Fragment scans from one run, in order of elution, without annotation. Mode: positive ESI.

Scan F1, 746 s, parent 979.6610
979.6749 : 100
547.3558 : 46
619.3854 : 45
962.6887 : 38
669.4020 : 19
387.2234 : 14
894.7369 : 11
841.5491 : 11
827.5788 : 8

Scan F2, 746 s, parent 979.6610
71.0845 : 100
431.1979 : 97
335.1111 : 83
642.3488 : 81
449.2088 : 73
615.4908 : 67
417.1758 : 64
768.5787 : 60
79.0515 : 58
181.1582 : 57
81.0710 : 53
678.4805 : 48
457.1772 : 46
363.1801 : 43
429.1716 : 40
747.5281 : 38
405.1981 : 37
284.1217 : 34
433.1836 : 26
261.1076 : 23
713.5298 : 16
739.1902 : 16
684.6174 : 14
377.2335 : 13
606.4306 : 11
345.1321 : 10
889.7509 : 8
767.5023 : 7
547.4733 : 5
436.3173 : 5
656.5075 : 4

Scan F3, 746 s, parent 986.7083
986.7069 : 100
369.1663 : 11
805.5739 : 10
703.5125 : 7
507.4136 : 6
898.5209 : 6
841.6096 : 3
829.5778 : 3
840.6501 : 2
855.6192 : 1
884.5781 : 1

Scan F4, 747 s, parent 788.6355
788.6356 : 100
289.1048 : 25
759.4378 : 19
689.2717 : 17
483.3459 : 10
280.1580 : 10
551.5013 : 6
441.3275 : 6
642.5969 : 5
629.5968 : 4

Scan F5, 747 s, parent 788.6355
788.6285 : 100
437.1902 : 23
756.6082 : 22
771.5656 : 18
573.4898 : 13
523.4662 : 12
770.6012 : 12
209.1182 : 11
434.3269 : 11
773.6713 : 11
756.5714 : 10
633.5394 : 9
311.1052 : 8
660.5175 : 8
718.4636 : 8
323.1897 : 8
714.5246 : 6
549.4957 : 6
754.5844 : 4
579.4795 : 3
687.5239 : 3
476.3277 : 3

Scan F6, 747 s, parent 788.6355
141.0529 : 100
788.6310 : 88
756.6263 : 76
174.0619 : 69
159.1147 : 48
95.0871 : 42
699.5271 : 35
608.5193 : 28
232.0566 : 24
184.0735 : 22
757.6008 : 19
420.3465 : 17
724.5903 : 17
463.6636 : 11
174.0889 : 9
758.6089 : 7

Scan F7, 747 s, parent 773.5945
163.0351 : 100
689.5368 : 19
658.4943 : 13
163.0900 : 5

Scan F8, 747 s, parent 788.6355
788.6338 : 100
546.2673 : 8
687.5181 : 7
626.6097 : 5
487.2118 : 3
280.1921 : 1

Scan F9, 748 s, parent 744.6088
744.6071 : 100

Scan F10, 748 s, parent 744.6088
744.6140 : 100
249.1091 : 66
58.0709 : 63
197.0405 : 58
195.0615 : 43
681.5580 : 39
212.0510 : 20
263.2334 : 20
712.5688 : 20
521.4984 : 19
645.5131 : 17
154.0485 : 14
196.0035 : 11
716.1219 : 8
519.5397 : 8
524.8124 : 6
658.4918 : 4

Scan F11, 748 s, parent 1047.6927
948.5842 : 100
713.5767 : 81
342.1593 : 60
1047.6786 : 44
478.3308 : 39
357.1387 : 34
933.6488 : 21
991.6241 : 20
665.5040 : 19
198.1353 : 19
916.3261 : 17
897.6075 : 15
325.1142 : 14
962.5928 : 5

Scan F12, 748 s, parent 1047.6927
221.0768 : 100
523.4710 : 90
1015.6805 : 87
423.1386 : 85
303.1188 : 62
764.5410 : 59
887.6100 : 59
775.5656 : 56
238.1004 : 56
417.1330 : 56
449.3196 : 53
879.6248 : 53
773.5769 : 51
676.5251 : 51
247.0833 : 46
311.1027 : 44
579.4170 : 35
893.5793 : 33
967.7285 : 31
918.6319 : 31
600.5112 : 28
836.5297 : 27
844.6372 : 25
832.5914 : 25
1013.6762 : 25
827.6210 : 24
1034.1913 : 23
975.7133 : 20
875.6332 : 19
702.5256 : 18
643.4399 : 18
997.7406 : 18
795.6022 : 16
537.9897 : 9
931.8156 : 6

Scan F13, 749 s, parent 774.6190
774.6210 : 100
489.3160 : 48
613.5959 : 28
411.3120 : 20
483.3307 : 16
656.5162 : 3

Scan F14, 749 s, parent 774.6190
774.6163 : 100
521.3461 : 51
647.5165 : 36
670.5302 : 29
266.2595 : 28
744.6140 : 25
658.3170 : 23
255.0829 : 22
532.3948 : 21
673.5414 : 21
699.6185 : 15
717.5294 : 15
675.4927 : 13
710.5718 : 13
577.5089 : 10
643.5256 : 8
742.8036 : 5
757.6144 : 4

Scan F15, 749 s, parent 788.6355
788.6394 : 100
505.3177 : 19
687.5123 : 16
755.5964 : 13
697.5513 : 10
771.6137 : 10
390.1598 : 8
282.1378 : 4

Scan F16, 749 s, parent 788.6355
788.6320 : 100
241.0686 : 28
233.0741 : 22
590.5832 : 21
163.1085 : 16
572.4444 : 10
423.1525 : 10
701.5229 : 9
404.1822 : 8
724.5724 : 7
283.2279 : 7
535.3892 : 7
756.5242 : 6
436.1886 : 5
661.5207 : 5
407.1280 : 5
265.1028 : 5
533.3287 : 4
547.4177 : 4
661.5560 : 3
756.6094 : 2
728.5590 : 2
254.2455 : 1

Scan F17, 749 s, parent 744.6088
744.6082 : 100
357.1589 : 3
549.4710 : 3
696.5525 : 3

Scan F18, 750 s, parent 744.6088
744.6093 : 100
197.0390 : 15
522.3541 : 1

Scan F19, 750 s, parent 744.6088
744.6096 : 100
408.2802 : 19
197.0419 : 18
95.0343 : 15
225.0739 : 10
327.1374 : 9
648.5536 : 9
646.4927 : 8
712.5837 : 8
491.2934 : 7
475.2903 : 5
602.3022 : 4
251.1135 : 3
251.0860 : 3
581.4389 : 2
680.5760 : 1
408.3361 : 1

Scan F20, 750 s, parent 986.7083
986.7100 : 100
968.6824 : 13
209.0783 : 10
840.6531 : 8
682.6232 : 8
837.6313 : 4
955.4562 : 4
956.5303 : 4
898.6251 : 4
745.5198 : 3
928.6994 : 2
935.1567 : 2
496.7643 : 2
672.4171 : 1

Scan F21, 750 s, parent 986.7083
986.7098 : 100
85.0267 : 18
315.1854 : 17
462.2144 : 13
840.6551 : 13
716.4595 : 12
755.5412 : 11
433.1049 : 10
905.5991 : 8
404.2387 : 8
983.7060 : 7
512.3470 : 6
193.0859 : 6
845.5972 : 6
972.6662 : 5
957.6617 : 5
928.5798 : 5
575.3629 : 4
914.6337 : 4
732.4413 : 4
954.7072 : 4
900.6366 : 3
952.6548 : 3
721.8627 : 3
599.4999 : 3
899.6532 : 3
602.4901 : 3
854.5882 : 2
970.6831 : 2
972.7150 : 2
771.7196 : 2
833.9854 : 2
932.3428 : 2
647.3419 : 2
763.5264 : 1
955.6093 : 1

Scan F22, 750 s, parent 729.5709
729.5757 : 100
417.3098 : 5

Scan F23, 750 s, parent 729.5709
417.3097 : 100
729.5715 : 39
193.0434 : 28
520.4031 : 25
184.0712 : 18
633.4210 : 12
418.3039 : 9
379.2002 : 9
546.4397 : 8
417.8211 : 6
715.6100 : 5
667.5429 : 5
171.0622 : 5
701.1797 : 5
375.2495 : 4

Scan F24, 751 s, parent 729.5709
417.3093 : 100
418.3100 : 31
702.5854 : 11
376.3226 : 9
111.0383 : 6
236.1344 : 5

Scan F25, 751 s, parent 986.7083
986.7126 : 100
293.1324 : 20
769.5880 : 18
177.0911 : 11
476.3489 : 9
789.4983 : 8
728.5161 : 6
424.2312 : 6
887.5604 : 4
679.4815 : 4
955.6281 : 1
972.6228 : 1

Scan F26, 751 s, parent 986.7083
986.7089 : 100
149.1307 : 16
815.5535 : 13
917.6516 : 8
248.9644 : 8
303.1196 : 8
856.5755 : 7
163.1125 : 6
930.6306 : 5
717.4183 : 5
589.3680 : 5
715.4431 : 5
929.6379 : 4
887.6171 : 4
931.6320 : 4
742.5975 : 3
290.2509 : 3
747.5639 : 3
666.4904 : 3
729.5098 : 3
733.4943 : 3
435.2091 : 3
839.5994 : 2
929.5898 : 2
675.4015 : 2
345.2732 : 2
949.6754 : 2
333.1591 : 2
955.6285 : 1
942.6528 : 1
873.9214 : 1
957.6595 : 1

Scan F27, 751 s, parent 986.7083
986.7116 : 100
840.6525 : 70
841.6552 : 70
433.2900 : 29
555.4003 : 25
71.0841 : 24
255.0793 : 21
547.4511 : 21
983.9670 : 20
313.9218 : 20
439.1936 : 19
632.3643 : 17
413.2088 : 17
469.2380 : 16
349.1257 : 16
603.3844 : 15
203.0473 : 14
515.3672 : 14
660.5856 : 13
382.1231 : 12
763.5464 : 11
842.6480 : 10
709.4907 : 10
276.1241 : 9
463.2975 : 9
831.5662 : 8
634.4886 : 8
530.3356 : 8
662.4052 : 8
559.4417 : 8
898.6292 : 7
445.1315 : 7
337.1606 : 7
952.7513 : 7
465.2040 : 7
970.7029 : 6

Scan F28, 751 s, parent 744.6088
744.6088 : 100
342.3117 : 9
149.0777 : 8
714.6618 : 3
661.5065 : 2
507.9223 : 1
711.5635 : 1

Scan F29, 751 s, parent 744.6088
744.6107 : 100
493.4074 : 19
713.5801 : 16
410.2837 : 12
491.3224 : 11
152.0312 : 10
421.3245 : 9
729.5849 : 8
457.3101 : 8
666.5387 : 8
331.1075 : 8
572.4608 : 7
712.5834 : 6
681.5566 : 6
715.6152 : 5
225.0775 : 4
527.4027 : 4
441.2836 : 4
714.6090 : 3

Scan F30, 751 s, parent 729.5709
729.5741 : 100
250.1188 : 13
703.3698 : 8
465.2224 : 7
523.4678 : 3

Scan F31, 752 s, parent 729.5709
729.5686 : 100
417.3100 : 73
85.0988 : 42
418.3142 : 34
711.5264 : 23
563.4755 : 19
673.4915 : 10
530.4127 : 8

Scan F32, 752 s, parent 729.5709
417.3072 : 100
79.0137 : 66
419.3083 : 55
109.1025 : 48
418.3179 : 21
97.1011 : 12
365.2225 : 11
629.4914 : 10
436.3263 : 8

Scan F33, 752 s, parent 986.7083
986.7090 : 100
958.5227 : 8
350.1155 : 6
731.5052 : 3
840.6521 : 2
843.5967 : 2
640.5695 : 2
231.1363 : 2
880.6124 : 2
958.5847 : 2
883.6441 : 1
262.7601 : 1

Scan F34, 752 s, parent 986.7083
986.7090 : 100
840.6422 : 9
811.6003 : 7
404.1384 : 7
841.6519 : 6
57.0686 : 5
746.4796 : 5
699.5173 : 5
941.6134 : 5
943.6344 : 4
768.5668 : 4
731.5007 : 4
904.6559 : 4
772.5887 : 4
832.5811 : 3
954.6729 : 3
661.5832 : 3
475.3456 : 3
571.4699 : 3
887.5859 : 2
951.6490 : 2
955.6954 : 2
884.5973 : 2
807.5742 : 2
831.6348 : 2
928.6751 : 2
961.5886 : 2
907.6133 : 2
388.1799 : 2
393.4334 : 2
663.4258 : 1
911.6724 : 1
854.4409 : 1
669.7878 : 1
816.5955 : 1

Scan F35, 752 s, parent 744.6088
744.6109 : 100
714.5933 : 10
560.3668 : 9
680.5472 : 2
509.3251 : 2
713.8640 : 1
428.2847 : 1
726.9405 : 1

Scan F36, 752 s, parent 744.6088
744.6102 : 100
94.0262 : 21
713.5792 : 16
240.1309 : 16
687.4365 : 14
715.6032 : 9
712.5818 : 8
462.3031 : 8
489.3862 : 7
475.3374 : 6
84.0890 : 5
367.2779 : 4
95.0836 : 4
685.5267 : 4

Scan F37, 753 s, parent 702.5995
702.6021 : 100
317.1774 : 22
257.1132 : 16
685.5997 : 10
587.4873 : 5
492.3356 : 5
333.1634 : 3
656.5607 : 1
615.4840 : 1

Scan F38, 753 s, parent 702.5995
702.5989 : 100
574.4786 : 24
684.5917 : 17
321.1995 : 17
416.2768 : 17
305.0160 : 16
105.0680 : 10
658.5184 : 8
331.2589 : 7
344.2617 : 7
586.4854 : 6
388.2466 : 6
232.1624 : 4
319.7735 : 4
688.6508 : 2

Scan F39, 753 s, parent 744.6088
744.6110 : 100
573.4006 : 7
716.6122 : 3
512.4673 : 2
449.3298 : 2

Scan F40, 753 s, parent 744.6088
744.6140 : 100
712.5928 : 32
112.0730 : 24
713.5931 : 16
684.5175 : 12
726.6069 : 11
435.2751 : 11
301.2083 : 9
683.5656 : 8
451.3261 : 6
507.4076 : 6
261.0784 : 5
714.5895 : 5
728.5996 : 2
609.4875 : 2

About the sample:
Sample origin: Tunicata
MS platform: 6545 Q-TOF LC/MS
Preparation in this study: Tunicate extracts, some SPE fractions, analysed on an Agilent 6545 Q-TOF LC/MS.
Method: Agilent 6545 Q-TOF LC/MS
Material: tunicate
Study: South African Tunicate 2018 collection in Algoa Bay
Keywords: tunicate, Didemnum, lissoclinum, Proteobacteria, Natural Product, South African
